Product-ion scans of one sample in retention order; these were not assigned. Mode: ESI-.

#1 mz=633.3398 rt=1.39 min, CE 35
{86.257, 10}
{96.518, 12}
{105.561, 13}
{110.776, 10}
{156.707, 12}
{173.399, 20}
{173.408, 100}
{220.462, 10}
{354.898, 12}
{375.112, 12}
{435.537, 12}
{467.165, 13}

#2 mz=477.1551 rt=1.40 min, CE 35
{112.985, 10}
{132.826, 9}
{156.145, 9}
{178.919, 10}
{223.867, 12}
{477.156, 100}

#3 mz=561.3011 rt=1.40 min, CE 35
{112.985, 100}
{135.140, 71}
{172.930, 68}
{180.912, 68}
{181.866, 64}
{190.855, 62}
{192.779, 73}
{273.269, 65}
{273.298, 91}
{300.688, 69}
{373.350, 66}
{445.741, 73}
{446.811, 67}

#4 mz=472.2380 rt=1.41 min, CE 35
{88.023, 16}
{90.479, 17}
{105.558, 20}
{132.402, 20}
{132.638, 20}
{156.363, 22}
{173.402, 100}
{173.411, 60}
{187.543, 19}
{215.898, 18}
{230.463, 19}

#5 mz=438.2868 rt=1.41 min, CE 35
{75.398, 16}
{81.845, 15}
{149.523, 14}
{173.408, 100}
{291.560, 15}
{307.966, 16}
{348.680, 15}
{382.984, 13}

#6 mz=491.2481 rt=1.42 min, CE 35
{100.933, 100}
{115.920, 70}
{123.138, 7}
{158.975, 81}
{170.908, 6}
{250.877, 6}
{264.832, 7}
{284.325, 7}
{331.267, 9}
{445.351, 10}

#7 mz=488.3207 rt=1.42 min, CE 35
{100.636, 8}
{113.999, 10}
{140.017, 11}
{173.405, 100}
{180.148, 9}
{183.545, 9}
{207.549, 9}

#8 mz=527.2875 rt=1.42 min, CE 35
{119.951, 13}
{168.154, 14}
{186.928, 67}
{190.224, 14}
{254.915, 60}
{265.961, 14}
{313.084, 16}
{322.902, 24}
{333.941, 13}
{359.260, 18}
{373.448, 15}
{391.232, 100}
{481.282, 58}
{518.613, 16}

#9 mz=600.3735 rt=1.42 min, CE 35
{239.181, 42}
{246.191, 43}
{350.207, 51}
{554.369, 100}

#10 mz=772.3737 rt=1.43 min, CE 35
{100.933, 28}
{115.892, 27}
{115.920, 40}
{126.915, 35}
{158.975, 64}
{257.254, 42}
{268.040, 43}
{290.074, 46}
{454.037, 50}
{467.228, 52}
{594.380, 100}

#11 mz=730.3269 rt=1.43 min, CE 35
{92.057, 20}
{92.060, 25}
{100.933, 26}
{115.885, 26}
{216.762, 29}
{351.661, 25}
{462.286, 58}
{480.527, 22}
{552.338, 77}
{594.384, 40}
{598.487, 28}
{670.768, 25}
{684.438, 100}

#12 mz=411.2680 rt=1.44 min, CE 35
{98.126, 90}
{166.114, 79}
{197.839, 91}
{216.752, 86}
{403.400, 100}

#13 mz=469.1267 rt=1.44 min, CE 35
{66.999, 28}
{129.958, 28}
{243.271, 25}
{315.061, 36}
{333.072, 100}
{356.422, 29}
{423.121, 100}
{444.889, 28}

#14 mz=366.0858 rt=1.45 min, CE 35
{74.895, 47}
{86.039, 54}
{141.021, 49}
{153.114, 54}
{185.934, 62}
{199.954, 56}
{247.857, 52}
{267.316, 51}
{294.100, 54}
{322.097, 62}
{332.288, 52}
{336.410, 53}
{366.086, 100}

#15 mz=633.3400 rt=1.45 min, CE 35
{219.239, 85}
{287.743, 95}
{425.493, 100}
{559.050, 88}
{583.988, 91}

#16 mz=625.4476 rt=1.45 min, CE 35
{141.851, 22}
{146.044, 28}
{211.754, 24}
{214.085, 23}
{220.146, 33}
{221.153, 89}
{236.104, 100}
{287.689, 21}
{293.175, 71}
{315.062, 35}
{382.068, 21}
{447.158, 52}
{488.082, 24}
{579.254, 47}

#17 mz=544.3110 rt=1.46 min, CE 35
{208.929, 6}
{310.711, 7}
{335.348, 6}
{481.297, 67}
{499.308, 100}
{540.907, 7}

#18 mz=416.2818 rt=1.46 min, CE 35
{84.008, 100}
{92.864, 27}
{132.125, 28}
{136.867, 30}
{146.836, 26}
{227.196, 32}
{247.963, 27}
{327.809, 30}

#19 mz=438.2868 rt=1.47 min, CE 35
{78.883, 72}
{113.905, 93}
{134.052, 74}
{153.193, 73}
{153.965, 87}
{257.230, 83}
{297.113, 100}
{394.757, 97}

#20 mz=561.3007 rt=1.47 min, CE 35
{77.282, 17}
{79.853, 17}
{80.941, 21}
{96.140, 18}
{98.708, 21}
{115.442, 24}
{119.633, 20}
{159.233, 18}
{165.648, 19}
{173.401, 91}
{173.411, 100}
{219.053, 23}

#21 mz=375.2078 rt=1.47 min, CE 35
{102.956, 100}
{173.222, 30}
{183.200, 35}
{240.992, 32}
{298.341, 36}
{328.700, 35}
{372.112, 41}

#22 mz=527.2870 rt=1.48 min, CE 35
{75.089, 10}
{123.155, 10}
{186.928, 19}
{254.915, 20}
{267.306, 12}
{322.902, 14}
{391.232, 100}
{481.282, 59}

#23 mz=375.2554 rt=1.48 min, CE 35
{64.982, 82}
{89.114, 86}
{89.118, 89}
{102.956, 98}
{117.926, 100}
{153.036, 86}
{201.217, 88}
{256.229, 83}
{346.692, 90}

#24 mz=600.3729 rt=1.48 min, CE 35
{82.961, 44}
{99.990, 46}
{135.171, 50}
{189.897, 48}
{190.009, 47}
{267.984, 42}
{349.972, 48}
{480.292, 63}
{529.017, 55}
{554.367, 100}

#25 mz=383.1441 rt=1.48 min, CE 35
{82.982, 79}
{84.008, 92}
{103.083, 100}
{107.079, 80}
{218.273, 82}
{223.774, 90}
{252.178, 81}
{281.983, 87}

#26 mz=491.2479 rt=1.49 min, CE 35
{70.898, 9}
{98.021, 8}
{100.933, 100}
{115.920, 59}
{123.142, 10}
{158.975, 81}
{170.115, 7}
{331.265, 14}

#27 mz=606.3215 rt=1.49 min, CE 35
{126.842, 77}
{145.073, 77}
{161.183, 100}
{174.828, 70}
{264.195, 82}
{386.755, 82}
{400.229, 79}
{572.114, 90}
{593.942, 77}

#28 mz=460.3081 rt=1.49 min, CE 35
{211.111, 51}
{286.784, 59}
{304.143, 54}
{414.187, 100}

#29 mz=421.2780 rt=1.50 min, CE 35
{89.024, 100}
{115.880, 7}
{238.945, 7}
{266.150, 8}
{315.889, 7}
{328.097, 7}
{357.281, 50}
{368.260, 7}
{370.808, 7}
{375.272, 8}
{392.711, 8}

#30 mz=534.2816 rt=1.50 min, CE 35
{82.011, 65}
{143.156, 82}
{184.014, 71}
{511.804, 100}

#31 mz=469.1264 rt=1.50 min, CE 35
{103.048, 18}
{244.163, 20}
{258.056, 20}
{304.813, 21}
{315.272, 18}
{333.072, 100}
{345.946, 20}
{423.121, 60}

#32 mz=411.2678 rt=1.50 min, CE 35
{126.053, 85}
{146.149, 80}
{174.102, 86}
{193.867, 90}
{280.150, 100}

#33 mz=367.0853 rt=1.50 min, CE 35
{64.918, 83}
{75.988, 75}
{205.136, 80}
{217.755, 85}
{232.046, 78}
{240.083, 76}
{323.096, 100}

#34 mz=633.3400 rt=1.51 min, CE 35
{90.114, 88}
{273.993, 90}
{301.903, 89}
{398.871, 97}
{630.578, 100}

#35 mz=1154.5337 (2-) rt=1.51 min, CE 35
{173.402, 100}
{173.411, 48}
{183.243, 21}
{273.518, 21}
{286.265, 23}
{301.232, 22}
{353.019, 22}
{604.863, 21}
{947.629, 23}
{950.231, 23}
{1038.818, 23}
{1154.542, 74}
{1235.578, 24}
{1556.620, 27}

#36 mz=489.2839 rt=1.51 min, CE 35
{68.995, 28}
{112.985, 100}

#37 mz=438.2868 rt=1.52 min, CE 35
{99.927, 83}
{104.141, 100}
{124.924, 75}
{135.065, 81}
{303.937, 76}
{308.221, 81}
{355.212, 71}
{372.894, 96}
{378.755, 83}

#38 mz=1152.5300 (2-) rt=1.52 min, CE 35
{173.404, 100}
{174.249, 13}
{240.382, 13}
{326.675, 13}
{391.884, 14}
{448.151, 15}
{679.567, 18}
{812.803, 20}
{944.207, 16}
{1152.540, 20}

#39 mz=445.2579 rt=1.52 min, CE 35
{68.995, 39}
{112.985, 100}

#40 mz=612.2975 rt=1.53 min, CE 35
{112.985, 100}
{123.142, 6}
{207.238, 5}
{249.873, 6}
{291.908, 5}

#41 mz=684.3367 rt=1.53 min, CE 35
{104.968, 7}
{110.974, 6}
{112.985, 100}
{123.133, 8}
{155.186, 6}
{173.140, 6}
{203.897, 6}
{245.045, 7}
{328.166, 6}
{471.133, 7}
{471.170, 6}
{617.351, 7}

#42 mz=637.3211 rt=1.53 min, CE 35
{112.985, 100}
{123.125, 9}
{172.814, 10}
{570.153, 12}

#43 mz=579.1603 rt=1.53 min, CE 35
{112.985, 100}
{141.157, 17}
{150.141, 15}
{287.030, 16}
{309.006, 19}
{408.720, 17}
{423.462, 17}

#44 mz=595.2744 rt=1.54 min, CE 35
{112.985, 100}
{145.124, 25}
{171.788, 26}
{320.334, 27}
{422.739, 26}
{472.526, 29}
{581.581, 26}

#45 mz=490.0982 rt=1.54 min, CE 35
{68.995, 39}
{99.904, 4}
{112.985, 100}
{113.988, 8}
{177.874, 5}
{190.194, 5}
{382.874, 5}
{387.469, 5}
{431.108, 5}
{463.341, 5}

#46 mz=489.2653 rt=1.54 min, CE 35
{68.995, 32}
{112.985, 100}
{430.105, 4}

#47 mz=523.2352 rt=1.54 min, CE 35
{112.985, 100}
{417.085, 28}
{464.065, 39}

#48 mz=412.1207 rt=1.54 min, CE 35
{68.995, 40}
{112.985, 100}

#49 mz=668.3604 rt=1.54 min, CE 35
{79.036, 20}
{96.854, 20}
{108.971, 21}
{112.985, 100}
{221.881, 24}
{244.916, 19}
{277.196, 21}
{314.776, 20}
{374.175, 23}

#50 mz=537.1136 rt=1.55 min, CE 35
{71.998, 19}
{112.985, 100}
{128.095, 25}
{140.932, 19}
{209.955, 21}
{333.052, 21}
{349.150, 22}
{430.932, 22}

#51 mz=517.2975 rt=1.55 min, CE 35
{89.016, 4}
{112.985, 100}
{113.988, 6}
{239.207, 4}
{266.226, 4}
{301.962, 4}
{303.357, 5}
{342.884, 5}

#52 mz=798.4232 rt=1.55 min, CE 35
{104.942, 28}
{112.985, 100}
{115.866, 21}
{123.030, 27}
{200.035, 34}
{224.944, 33}
{234.094, 41}
{328.921, 38}
{389.062, 39}
{398.698, 39}
{534.283, 40}
{778.870, 45}

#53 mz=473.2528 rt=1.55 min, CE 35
{68.995, 29}
{112.985, 100}

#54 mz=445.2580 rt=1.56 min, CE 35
{68.995, 51}
{112.985, 100}
{113.988, 9}
{114.989, 6}

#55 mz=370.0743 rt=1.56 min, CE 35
{68.995, 56}
{112.985, 100}
{149.879, 3}

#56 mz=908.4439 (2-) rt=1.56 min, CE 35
{147.294, 21}
{147.304, 29}
{147.314, 62}
{147.323, 28}
{147.332, 14}
{173.408, 100}
{174.591, 15}
{187.799, 16}
{195.445, 14}
{220.653, 15}
{265.546, 17}
{587.844, 19}
{734.491, 18}
{864.453, 22}

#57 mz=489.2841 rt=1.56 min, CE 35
{68.995, 29}
{112.985, 100}
{430.104, 6}

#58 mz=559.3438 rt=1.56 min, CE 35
{112.985, 100}
{113.988, 4}

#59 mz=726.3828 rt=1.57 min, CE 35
{112.986, 100}
{139.876, 9}
{288.064, 9}
{339.797, 11}
{344.179, 10}
{382.160, 9}
{492.223, 9}
{497.560, 9}

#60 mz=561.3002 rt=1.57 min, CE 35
{96.931, 6}
{112.985, 100}
{113.988, 10}
{123.160, 7}
{285.009, 6}
{553.333, 7}

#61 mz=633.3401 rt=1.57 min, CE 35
{91.051, 93}
{103.922, 87}
{162.796, 85}
{238.907, 89}
{287.024, 97}
{361.239, 86}
{416.674, 92}
{484.499, 100}
{532.512, 94}
{604.976, 100}

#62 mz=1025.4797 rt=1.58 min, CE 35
{106.938, 32}
{112.088, 33}
{123.149, 45}
{129.852, 36}
{140.943, 47}
{200.047, 46}
{288.829, 50}
{341.665, 49}
{347.361, 55}
{598.782, 48}
{811.090, 51}
{935.971, 54}
{979.474, 81}
{1025.488, 100}

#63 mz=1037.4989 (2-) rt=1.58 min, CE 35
{173.408, 100}
{224.569, 15}
{255.972, 18}
{273.253, 18}
{601.869, 18}
{642.769, 18}
{642.855, 17}
{744.896, 17}
{839.439, 20}
{991.477, 44}
{1250.722, 19}
{1474.978, 17}
{1511.134, 20}
{1919.839, 24}

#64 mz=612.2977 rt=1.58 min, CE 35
{112.985, 100}
{213.791, 5}
{220.112, 6}
{227.210, 6}
{393.177, 6}
{394.353, 5}
{409.504, 6}
{476.723, 6}

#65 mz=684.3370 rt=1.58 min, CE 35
{102.080, 5}
{111.104, 5}
{112.985, 100}
{124.836, 5}
{142.010, 5}
{228.999, 6}
{366.779, 5}
{403.220, 6}
{460.416, 6}
{486.486, 5}
{501.886, 6}
{638.320, 9}
{652.262, 6}

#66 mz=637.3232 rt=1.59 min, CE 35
{94.024, 10}
{112.985, 100}
{283.004, 12}
{295.330, 12}
{348.051, 11}
{637.332, 34}

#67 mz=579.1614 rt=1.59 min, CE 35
{85.938, 10}
{100.082, 10}
{112.985, 100}
{360.319, 11}
{368.397, 11}
{380.182, 10}
{470.955, 12}
{482.947, 11}
{546.960, 12}

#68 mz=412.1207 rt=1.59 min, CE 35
{68.995, 39}
{112.985, 100}

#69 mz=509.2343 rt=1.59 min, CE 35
{112.985, 27}
{207.850, 15}
{236.780, 12}
{327.800, 12}
{383.365, 13}
{509.233, 100}

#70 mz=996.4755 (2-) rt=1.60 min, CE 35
{168.811, 6}
{173.404, 100}
{183.938, 6}
{236.516, 6}
{273.265, 7}
{311.533, 6}
{418.413, 7}
{689.680, 6}
{928.464, 11}
{949.973, 11}
{950.463, 26}
{996.470, 30}
{1867.710, 9}
{1919.926, 10}

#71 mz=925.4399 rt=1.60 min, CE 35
{94.092, 12}
{126.035, 12}
{135.131, 10}
{139.900, 11}
{156.082, 15}
{170.995, 12}
{291.029, 15}
{323.978, 17}
{444.865, 15}
{472.750, 17}
{621.344, 16}
{879.421, 26}
{901.935, 19}
{925.436, 100}

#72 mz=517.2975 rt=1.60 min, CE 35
{73.967, 5}
{112.985, 100}
{113.988, 7}
{168.899, 5}
{183.998, 5}
{219.962, 6}
{344.044, 5}

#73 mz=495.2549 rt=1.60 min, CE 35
{112.985, 22}
{118.904, 11}
{336.184, 6}
{351.293, 7}
{409.222, 6}
{445.507, 7}
{495.256, 100}

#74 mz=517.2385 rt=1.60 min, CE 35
{112.985, 100}
{517.240, 28}

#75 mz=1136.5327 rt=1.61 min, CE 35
{107.875, 39}
{107.884, 39}
{119.151, 43}
{152.126, 54}
{157.182, 58}
{173.792, 71}
{191.081, 55}
{231.749, 62}
{403.490, 66}
{570.271, 82}
{848.488, 70}
{1136.541, 100}

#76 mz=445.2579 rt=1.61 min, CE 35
{68.995, 38}
{112.985, 100}

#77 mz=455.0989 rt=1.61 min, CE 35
{66.894, 7}
{67.947, 7}
{68.995, 22}
{98.967, 7}
{112.985, 100}
{391.233, 29}
{409.244, 17}

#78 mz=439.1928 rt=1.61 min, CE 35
{68.995, 21}
{112.985, 100}
{216.200, 20}
{223.117, 21}
{223.888, 20}
{244.257, 19}
{355.086, 20}

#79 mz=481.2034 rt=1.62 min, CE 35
{97.976, 23}
{103.948, 30}
{112.985, 100}
{153.049, 27}
{159.095, 24}
{185.782, 30}
{229.915, 29}
{288.290, 28}
{300.227, 27}
{324.772, 29}
{349.105, 30}
{433.141, 29}

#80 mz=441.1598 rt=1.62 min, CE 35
{68.995, 38}
{112.985, 100}
{226.166, 15}
{339.825, 18}

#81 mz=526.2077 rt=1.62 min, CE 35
{112.985, 100}
{155.820, 11}
{176.087, 11}
{193.842, 12}
{240.133, 25}
{279.889, 13}
{297.956, 11}
{412.220, 15}
{442.206, 13}
{460.218, 68}
{480.222, 25}
{480.257, 19}
{490.229, 77}
{492.491, 13}

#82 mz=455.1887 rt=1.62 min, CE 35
{68.995, 17}
{112.985, 100}
{138.926, 9}
{193.805, 9}
{372.953, 10}
{391.232, 36}
{409.243, 29}
{414.144, 9}

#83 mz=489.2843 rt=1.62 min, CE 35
{68.995, 31}
{112.985, 100}
{430.103, 15}
{453.210, 5}
{453.245, 6}

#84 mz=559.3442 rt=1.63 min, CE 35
{97.967, 4}
{112.985, 100}
{132.103, 4}
{134.135, 5}
{227.975, 4}
{337.944, 4}
{454.699, 5}
{524.244, 9}
{524.282, 20}

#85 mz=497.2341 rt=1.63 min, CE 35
{70.967, 15}
{108.990, 20}
{112.985, 96}
{164.034, 19}
{193.871, 18}
{229.129, 17}
{287.688, 16}
{295.177, 17}
{407.047, 15}
{448.916, 18}
{451.230, 100}
{453.208, 17}
{461.219, 19}
{497.232, 47}

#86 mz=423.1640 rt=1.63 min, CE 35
{86.942, 19}
{89.024, 65}
{92.129, 19}
{112.985, 62}
{146.108, 19}
{190.998, 23}
{191.937, 21}
{249.220, 25}
{258.889, 23}
{278.985, 24}
{293.101, 100}
{298.990, 28}
{330.977, 39}
{397.476, 22}

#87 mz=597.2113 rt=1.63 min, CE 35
{109.015, 9}
{112.985, 100}
{118.037, 10}
{153.066, 11}
{197.054, 12}
{292.091, 10}
{379.396, 11}
{442.267, 9}
{551.291, 48}
{587.972, 10}

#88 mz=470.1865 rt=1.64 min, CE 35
{68.995, 25}
{112.985, 100}
{121.080, 7}
{137.024, 20}
{150.845, 7}
{153.066, 13}
{186.124, 17}
{256.201, 7}
{299.293, 9}
{307.945, 7}
{419.842, 7}
{424.183, 11}
{424.218, 34}

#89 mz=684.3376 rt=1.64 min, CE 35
{112.985, 100}
{129.073, 11}
{213.126, 9}
{354.838, 11}
{478.548, 11}
{583.143, 11}
{608.353, 11}
{638.281, 13}
{638.369, 16}

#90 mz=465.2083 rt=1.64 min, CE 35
{72.993, 47}
{89.024, 75}
{112.985, 84}
{133.050, 43}
{140.995, 28}
{153.066, 42}
{190.119, 28}
{194.092, 35}
{267.719, 37}
{419.203, 100}
{427.229, 36}
{437.211, 71}
{465.208, 66}

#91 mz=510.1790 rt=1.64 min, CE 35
{112.985, 100}
{122.975, 7}
{197.897, 7}
{223.071, 8}
{230.753, 6}
{273.284, 7}
{296.164, 6}
{319.243, 6}
{351.090, 7}
{369.972, 7}
{464.227, 28}

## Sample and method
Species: Homo sapiens
Instrument: Obitrap ID-X Tribrid
Run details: time: 834 days post-mortem; decomposition stage: Skeletonised; clinical group: deceased body donor; method: HILIC, negative ESI, metabolomics; material: tibial bone
Dataset: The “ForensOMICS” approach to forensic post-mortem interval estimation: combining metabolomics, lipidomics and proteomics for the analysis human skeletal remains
